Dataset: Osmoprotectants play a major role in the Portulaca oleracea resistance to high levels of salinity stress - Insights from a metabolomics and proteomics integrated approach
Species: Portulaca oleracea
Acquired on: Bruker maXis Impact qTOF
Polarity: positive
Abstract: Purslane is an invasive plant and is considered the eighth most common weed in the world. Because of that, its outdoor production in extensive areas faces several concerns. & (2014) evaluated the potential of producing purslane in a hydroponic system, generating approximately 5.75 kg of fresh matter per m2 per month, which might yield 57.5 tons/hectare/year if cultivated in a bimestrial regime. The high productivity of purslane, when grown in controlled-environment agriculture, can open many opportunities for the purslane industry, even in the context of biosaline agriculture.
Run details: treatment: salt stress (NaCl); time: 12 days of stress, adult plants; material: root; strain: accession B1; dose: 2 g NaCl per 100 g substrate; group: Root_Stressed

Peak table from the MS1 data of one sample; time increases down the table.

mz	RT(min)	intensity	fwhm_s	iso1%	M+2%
306.894	6.74	8.6e2	18	-	-
1010.399	6.74	8.4e2	2	-	-
452.396	6.74	7.8e2	9	-	-
468.390	6.74	7.3e2	9	-	-
359.316	6.74	7.3e2	13	-	-
339.346	6.75	9.9e2	18	-	-
777.899	6.75	8.6e2	8	-	-
458.267	6.75	7.7e2	3	-	-
750.659	6.76	1.5e3	12	52	-
933.343	6.76	9.8e2	6	-	-
1042.248	6.76	9.5e2	9	-	-
728.677	6.77	1.3e3	13	-	-
294.878	6.79	8.7e2	6	-	-
461.365	6.79	8.5e2	3	-	-
506.850	6.79	8.2e2	3	-	-
758.555	6.80	1.1e3	11	-	-
959.961	6.80	8.5e2	5	-	-
297.242	6.81	7.7e2	3	-	-
990.718	6.81	7.5e2	5	-	-
664.466	6.82	9.4e2	11	-	-
722.518	6.82	8.3e2	11	-	-
722.607	6.83	1.5e3	4	65	-
875.304	6.83	9.7e2	12	-	-
952.694	6.83	9.1e2	4	-	-
662.149	6.84	8.6e2	3	-	-
797.912	6.84	8.4e2	3	-	-
720.191	6.84	1.3e3	7	-	-
549.407	6.84	9.9e2	22	-	-
816.594	6.84	8.9e2	6	-	-
759.221	6.85	1.5e3	51	-	-
832.241	6.85	9.7e2	9	-	-
983.705	6.85	8.2e2	9	110	-
700.843	6.86	1.1e3	6	-	-
954.685	6.86	1.0e3	15	-	-
836.609	6.86	8.5e2	5	-	-
360.325	6.87	1.0e3	4	-	-
867.620	6.87	9.6e2	22	-	-
926.162	6.87	7.8e2	17	-	-
424.364	6.88	1.0e3	6	-	-
718.777	6.88	9.8e2	12	-	-
751.537	6.88	8.7e2	13	-	-
896.643	6.89	1.0e3	9	-	-
874.638	6.89	9.4e2	8	-	-
781.060	6.89	8.0e2	4	-	-
855.288	6.89	7.5e2	6	-	-
297.878	6.89	1.4e3	10	-	-
461.362	6.89	8.7e2	4	-	-
521.772	6.89	8.4e2	6	-	-
489.806	6.90	1.4e3	10	-	-
531.854	6.90	1.0e3	5	-	-
766.631	6.90	9.2e2	12	-	-
662.148	6.91	9.0e2	20	-	-
933.346	6.91	7.6e2	2	-	-
1029.747	6.91	7.6e2	4	-	-
855.956	6.92	8.9e2	3	-	-
896.716	6.93	1.1e3	12	58	-
739.204	6.94	8.4e2	16	-	-
308.194	6.94	8.3e2	6	-	-
836.607	6.94	7.2e2	2	-	-
378.900	6.95	1.0e3	66	-	-
642.802	6.95	1.0e3	13	-	-
875.302	6.95	8.0e2	3	-	-
415.272	6.95	7.5e2	3	-	-
315.156	6.96	1.0e3	3	-	-
1030.081	6.96	9.5e2	9	-	-
1012.724	6.96	8.5e2	7	-	-
371.228	6.96	8.4e2	13	-	-
397.272	6.96	7.6e2	6	-	-
777.897	6.97	8.0e2	10	-	-
747.798	6.97	7.7e2	11	-	-
339.345	6.98	1.1e3	85	-	-
816.927	6.98	9.6e2	10	88	-
762.311	6.98	9.4e2	3	-	-
1068.773	6.98	8.4e2	4	-	-
926.163	6.98	7.4e2	6	-	-
719.856	6.99	1.3e3	22	-	-
315.158	6.99	8.5e2	11	-	-
933.009	6.99	8.9e2	5	-	-
661.815	6.99	8.8e2	11	-	-
739.538	7.00	1.1e3	40	-	-
699.548	7.00	9.8e2	29	-	-
751.537	7.00	9.4e2	11	-	-
359.317	7.00	8.5e2	14	-	-
1041.743	7.00	7.5e2	6	-	-
495.831	7.01	7.7e2	4	-	-
367.114	7.02	9.9e2	10	-	-
718.777	7.02	7.8e2	7	-	-
933.346	7.03	9.6e2	14	-	-
1029.750	7.03	8.7e2	7	-	-
797.245	7.03	8.4e2	7	-	-
722.515	7.04	9.8e2	6	82	-
438.381	7.04	9.7e2	8	-	-
452.396	7.04	9.3e2	7	-	-
752.040	7.04	8.9e2	4	-	-
896.642	7.04	8.7e2	6	-	-
781.059	7.04	8.1e2	7	-	-
925.662	7.05	1.2e3	60	-	-
430.912	7.05	1.1e3	53	-	-
1012.724	7.05	1.1e3	8	84	-
700.843	7.06	1.2e3	19	-	-
797.915	7.06	1.0e3	5	-	-
406.330	7.06	8.0e2	7	-	-
550.628	7.06	7.6e2	17	-	-
839.101	7.07	1.0e3	20	-	-
836.609	7.07	9.9e2	11	-	-
461.363	7.07	9.4e2	17	-	-
875.302	7.07	9.1e2	2	-	-
952.691	7.07	8.0e2	9	-	-
1099.791	7.07	7.8e2	5	-	-
832.242	7.08	9.1e2	5	-	-
299.873	7.08	7.8e2	16	-	-
991.386	7.08	9.2e2	4	-	-
959.966	7.08	9.0e2	11	-	-
896.640	7.09	9.8e2	23	-	-
762.306	7.09	7.7e2	3	-	-
345.135	7.10	1.0e3	7	-	-
780.557	7.11	9.2e2	15	-	-
758.221	7.12	1.1e3	54	95	-
362.866	7.12	9.4e2	2	-	-
300.930	7.12	8.6e2	16	-	-
952.356	7.12	7.5e2	9	-	-
433.331	7.12	7.3e2	12	-	-
1071.266	7.13	8.4e2	7	-	-
894.315	7.13	8.4e2	22	-	-
312.987	7.13	7.5e2	7	-	-
642.467	7.14	8.5e2	4	-	-
324.153	7.15	8.2e2	12	-	-
809.579	7.16	1.1e3	33	-	-
362.868	7.17	1.1e3	2	-	-
300.202	7.17	9.6e2	15	-	-
1010.400	7.17	8.6e2	12	-	-
722.515	7.18	1.1e3	8	62	-
875.304	7.18	9.8e2	14	-	-
778.567	7.18	8.0e2	16	-	-
752.040	7.18	7.5e2	5	-	-
495.833	7.18	9.8e2	7	-	-
781.057	7.19	1.0e3	7	-	-
345.138	7.20	1.1e3	3	-	-
867.621	7.20	1.0e3	22	-	-
855.954	7.20	8.4e2	8	-	-
817.263	7.20	7.4e2	11	-	-
372.885	7.20	7.4e2	9	-	-
1029.747	7.21	7.4e2	9	-	-
367.113	7.21	7.4e2	5	-	-
855.286	7.21	7.4e2	6	-	-
623.032	7.22	9.8e2	8	-	-
473.829	7.23	1.3e3	109	-	-
664.465	7.23	9.4e2	43	-	-
926.666	7.23	8.2e2	8	-	-
954.683	7.23	7.9e2	11	-	-
486.307	7.23	1.0e3	39	-	-
913.663	7.23	9.2e2	23	-	-
1100.288	7.23	8.1e2	2	-	-
797.914	7.23	7.6e2	7	-	-
739.202	7.23	7.5e2	6	-	-
952.357	7.24	8.8e2	14	-	-
1041.745	7.24	7.7e2	4	-	-
1049.430	7.26	8.4e2	5	-	-
693.495	7.26	8.3e2	9	-	-
587.358	7.27	1.4e3	86	-	-
720.190	7.27	1.1e3	48	-	-
397.271	7.27	8.6e2	20	-	-
297.241	7.28	7.6e2	3	-	-
855.955	7.28	8.1e2	3	-	-
482.405	7.29	1.3e3	56	-	-
458.265	7.30	8.1e2	3	-	-
447.417	7.30	7.3e2	3	-	-
955.185	7.31	1.3e3	50	-	-
300.896	7.31	1.2e3	23	-	-
1070.764	7.31	1.0e3	8	-	-
367.114	7.31	1.0e3	11	-	-
492.840	7.31	8.4e2	2	-	-
495.831	7.32	7.4e2	2	-	-
778.233	7.33	1.2e3	21	-	-
354.282	7.33	7.8e2	7	-	-
549.407	7.33	7.8e2	13	-	-
959.962	7.33	7.8e2	5	-	-
372.319	7.33	1.4e3	24	-	-
983.704	7.33	1.2e3	26	-	-
297.878	7.33	8.6e2	16	-	-
368.425	7.33	8.4e2	5	-	-
816.926	7.34	1.0e3	31	79	-
438.379	7.35	8.8e2	13	-	-
362.865	7.36	8.7e2	15	-	-
523.864	7.36	8.6e2	16	-	-
371.228	7.36	8.2e2	30	-	-
368.881	7.36	7.6e2	4	-	-
722.517	7.37	9.0e2	4	-	-
300.930	7.38	8.3e2	13	-	-
955.687	7.38	8.2e2	3	-	-
433.332	7.38	7.4e2	7	-	-
894.316	7.38	7.7e2	22	120	-
739.873	7.39	1.1e3	20	-	-
545.458	7.39	8.4e2	10	-	-
345.138	7.40	1.1e3	11	-	-
308.192	7.40	9.4e2	5	-	-
359.317	7.40	8.2e2	8	-	-
623.033	7.40	7.5e2	4	-	-
559.471	7.40	7.4e2	4	-	-
797.915	7.41	8.5e2	6	-	-
